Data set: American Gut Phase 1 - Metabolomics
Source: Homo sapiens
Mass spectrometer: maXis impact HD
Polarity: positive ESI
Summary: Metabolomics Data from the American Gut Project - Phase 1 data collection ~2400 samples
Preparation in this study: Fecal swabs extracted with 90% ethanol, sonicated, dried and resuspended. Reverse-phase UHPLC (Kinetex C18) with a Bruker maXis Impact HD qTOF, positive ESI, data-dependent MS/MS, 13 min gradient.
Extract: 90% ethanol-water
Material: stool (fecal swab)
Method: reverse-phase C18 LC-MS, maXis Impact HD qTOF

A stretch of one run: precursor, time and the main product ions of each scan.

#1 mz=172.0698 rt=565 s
130.061 100
172.073 70
142.073 8
113.039 6
133.074 5

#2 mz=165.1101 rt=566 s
124.087 100
165.112 46
148.086 9
125.057 5
125.083 3
121.074 3
141.067 3
149.093 3

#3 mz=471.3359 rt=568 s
471.333 100
80.946 15
468.307 11
104.071 10
135.085 10
468.423 9
469.391 9
468.257 9
98.924 8
173.080 8
289.147 8
324.075 8
163.092 7
469.161 7
303.836 7
360.010 7
469.481 6
162.908 6
302.948 6
199.149 6
382.337 5

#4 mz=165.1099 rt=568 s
124.087 100
165.113 73
148.090 9
125.070 7
84.045 6
83.060 4

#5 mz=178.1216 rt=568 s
178.124 100
119.051 35
91.057 16
136.089 14
161.107 13
132.064 6
137.110 6
121.064 5
127.061 5

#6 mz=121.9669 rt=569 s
122.072 100
122.100 67
121.972 47
122.057 40

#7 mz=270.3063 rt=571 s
85.102 100
148.089 93
101.072 64
92.051 61
227.085 59
137.044 56
230.140 47
212.238 41
185.069 39
190.083 37
254.228 37
127.073 34
241.187 34
161.106 31

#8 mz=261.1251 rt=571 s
175.065 100
167.216 75
167.089 57
218.133 49
184.095 46
204.152 44
174.093 41
189.093 36
164.120 26

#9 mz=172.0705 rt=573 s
130.061 100
172.071 32
131.070 8
113.036 6
111.056 4

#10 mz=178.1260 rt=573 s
178.124 100
137.107 14
119.051 10
96.054 10
137.086 9
112.079 9
123.076 7
109.088 7
91.054 6
174.103 6
138.102 5

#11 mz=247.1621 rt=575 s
124.086 100
125.092 30
247.162 12
207.134 8
206.138 8
135.060 5
165.073 4
204.073 4
135.092 4
165.110 4
205.157 4
145.929 3
149.114 3
206.104 3
87.977 3

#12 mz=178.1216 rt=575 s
178.124 100
119.050 33
91.054 12
137.089 7
92.056 5
146.057 5
138.102 5
149.088 5

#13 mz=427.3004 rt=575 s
427.304 100
90.977 28
271.206 10
220.955 9
273.090 9
312.840 9
339.348 9
425.167 9
425.202 8
190.965 8
201.127 8
218.966 8
226.948 8
165.089 7
371.134 7
332.048 7
258.900 6
368.156 6
284.818 6
425.277 6
413.238 5
357.153 5
424.992 5
275.989 5
369.156 5
398.676 5

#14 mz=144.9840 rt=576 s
121.967 100
104.045 25
144.982 22
85.040 18
131.963 16
129.026 12
100.078 8
102.077 6
85.102 6
131.989 6
103.955 4
123.960 4

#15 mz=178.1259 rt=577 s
178.125 100
91.054 8
121.082 8
135.066 6
142.947 6
137.075 6
132.853 6
121.041 5
148.093 5
135.925 5

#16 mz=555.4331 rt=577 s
555.436 100
553.347 14
553.857 12
220.930 9
385.128 9
553.523 9
391.013 9
355.076 9
115.084 8
168.035 8
124.090 8
88.038 7
391.135 7
421.388 7
552.590 7
169.042 6
218.919 6
305.934 6
433.217 6
553.226 6
175.107 6
179.070 6
538.393 6
150.105 6
198.857 6
312.147 6
507.106 6
233.021 6

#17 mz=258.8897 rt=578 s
175.065 100
90.977 75
257.129 46
194.076 40
190.018 39
177.124 35
187.116 33
188.070 32
155.949 31
140.069 29
83.054 27
212.235 27
216.127 27
123.094 25
87.980 22
162.056 22
176.118 22

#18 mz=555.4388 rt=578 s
555.435 100
553.345 17
553.305 14
87.043 12
208.916 11
264.231 10
553.243 9
89.060 8
317.960 7
293.208 7
546.311 6
490.987 6
531.342 6
285.118 5
493.270 5
343.087 5
151.147 5
214.992 5
278.816 5
319.043 5
424.882 5
190.016 5
203.191 5
530.848 5
118.082 4
152.007 4
253.303 4
350.818 4

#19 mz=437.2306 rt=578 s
98.984 100
437.235 75
211.046 9
435.228 8
131.046 5
434.183 5
307.043 5
354.983 5
99.118 4
277.141 4
100.121 4
228.210 4
267.171 4
269.001 4
323.200 4
147.009 4
85.102 3
266.915 3
171.024 3
233.020 3
307.819 3
380.157 3

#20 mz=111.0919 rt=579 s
111.090 100
97.010 15
93.046 10

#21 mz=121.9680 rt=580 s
121.967 100
95.061 22

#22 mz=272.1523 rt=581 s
270.317 100
272.151 32
230.126 13
135.002 8
270.273 7
231.146 5
97.102 5
211.030 5
212.242 4
152.010 4
231.119 4
233.019 4
232.164 4
84.089 3
172.083 3
205.046 3
188.082 3
205.074 3
270.208 3

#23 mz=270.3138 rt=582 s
270.315 100
85.102 4
230.144 3
101.082 3
189.117 3
194.121 3
163.045 3
189.031 3
162.130 3
227.230 3
121.075 3
148.086 3
160.965 3
234.969 3
99.118 3
254.211 2

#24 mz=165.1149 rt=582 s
124.088 100
165.113 81
83.061 18
125.084 7
107.059 7
125.064 5
84.043 5
148.084 5
149.082 3

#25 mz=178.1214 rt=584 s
178.124 100
119.050 38
124.105 9
138.109 9
110.084 7
150.074 7
123.055 5
150.055 5
150.101 4
160.077 4

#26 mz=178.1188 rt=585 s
119.051 100
150.107 22
96.083 18
91.051 17
138.105 15
149.086 12

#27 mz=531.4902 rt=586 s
531.488 100
529.547 7
529.381 5
90.978 4
226.949 3
473.306 3
195.973 2
331.312 2
114.086 2
406.237 2
82.946 2
175.114 2
363.130 2
489.394 2
162.908 2
329.205 2
168.035 2
195.004 2
273.133 2
398.367 2
429.971 2
507.815 2
191.019 1
233.021 1
329.049 1
330.975 1
338.993 1
366.223 1

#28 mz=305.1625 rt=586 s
212.239 100
91.054 74
190.021 41
169.034 40
138.902 28
184.889 28
176.100 26
303.129 25
174.098 20
170.024 19
87.976 18
170.958 17
92.980 17
168.037 16
238.105 16
148.935 13
245.144 13

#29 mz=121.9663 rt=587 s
121.965 100
95.057 34

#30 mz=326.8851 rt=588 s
90.977 100
158.962 68
190.900 10
190.023 9
78.958 8
191.915 8
132.103 7
287.158 6
137.067 6
160.036 6
129.989 5
185.074 5
235.112 5
325.164 5
310.308 5
256.961 5
123.058 4

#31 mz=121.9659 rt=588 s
121.967 100
122.100 24
122.071 12

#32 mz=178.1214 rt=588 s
178.123 100
119.048 17
120.053 6
136.080 6
159.087 5
121.075 4
135.091 4
138.104 4
109.074 3

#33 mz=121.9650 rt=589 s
121.967 100
122.071 63
122.096 51
121.065 19

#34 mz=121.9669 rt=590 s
121.966 100
82.066 21
95.061 12
103.952 10
105.069 8

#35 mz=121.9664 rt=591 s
121.965 100
83.059 11

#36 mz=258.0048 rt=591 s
90.976 100
190.027 14
104.008 11
190.979 10
111.091 9
256.303 9
212.240 7
241.102 7
123.114 7
146.070 7
190.898 6
215.127 6
239.144 6
256.226 6
192.071 6
189.075 5
229.174 5
175.061 5

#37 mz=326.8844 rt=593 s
90.976 100
158.964 55
183.066 13
105.011 10
232.919 8
259.128 7
265.142 7
287.152 7
325.255 7
197.136 7
227.128 7
189.048 6
256.906 6
280.102 5

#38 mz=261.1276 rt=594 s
261.131 100
90.979 26
175.063 9
188.073 6
134.075 4
114.066 4
150.087 4
259.114 4
176.116 4
177.024 3
201.138 3
161.094 3
138.099 3

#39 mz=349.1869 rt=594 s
349.187 100
347.173 12
163.127 9
279.952 9
101.068 8
195.989 8
147.001 7
211.167 6
217.041 6
249.111 6
163.153 5

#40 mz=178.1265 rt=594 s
178.124 100
119.050 28
124.088 12
150.103 8
137.098 4
138.095 4
110.078 4
135.004 4

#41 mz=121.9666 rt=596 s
121.968 100
83.057 10

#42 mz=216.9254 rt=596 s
80.947 100
132.068 92
215.086 81
172.102 76
172.136 68
158.052 65
134.071 59
215.254 57
90.975 49
149.110 49
157.025 49
176.120 49
189.105 46

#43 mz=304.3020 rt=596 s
304.301 100
190.019 43
168.036 23
212.236 20
151.008 18
155.963 18
91.054 17
170.028 17
276.006 13
226.950 12
92.057 12
161.015 12
194.187 11
213.245 11
104.008 11
136.111 10
80.950 10
150.992 10
276.159 10
258.000 9
175.038 9
287.214 9
169.032 8
192.011 8
263.178 7

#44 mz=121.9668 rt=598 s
121.966 100
83.059 4

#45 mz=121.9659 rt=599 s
121.966 100
105.071 9
95.062 8
80.942 4

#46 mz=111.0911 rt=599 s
111.091 100
110.073 51
111.061 17
111.118 6

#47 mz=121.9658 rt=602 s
121.964 100
80.933 12
95.059 10

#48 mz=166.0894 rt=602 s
124.088 100
83.061 17
148.085 10
125.085 9
84.046 6
149.079 4
126.080 4
151.014 3

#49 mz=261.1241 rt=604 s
90.977 100
121.101 43
126.024 36
148.010 26
158.973 26
258.984 25
178.080 24
188.069 23
149.104 22
80.948 21
154.046 21
175.059 20
190.974 20
203.028 20

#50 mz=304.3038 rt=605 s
304.301 100
91.056 45
168.037 24
190.017 15
302.308 11
170.029 11
82.023 10
155.962 9
212.240 8
234.997 7
294.062 7
80.950 6
216.112 6
104.010 5
191.033 5
217.101 5
301.051 5
172.927 4

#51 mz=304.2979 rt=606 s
304.301 100
168.039 40
212.239 26
190.020 23
90.979 14
87.975 12
257.999 12
189.144 12
155.961 10
216.001 9
288.121 9
105.002 7
91.054 7
170.034 7
148.011 6
152.003 6
197.157 6
263.135 6
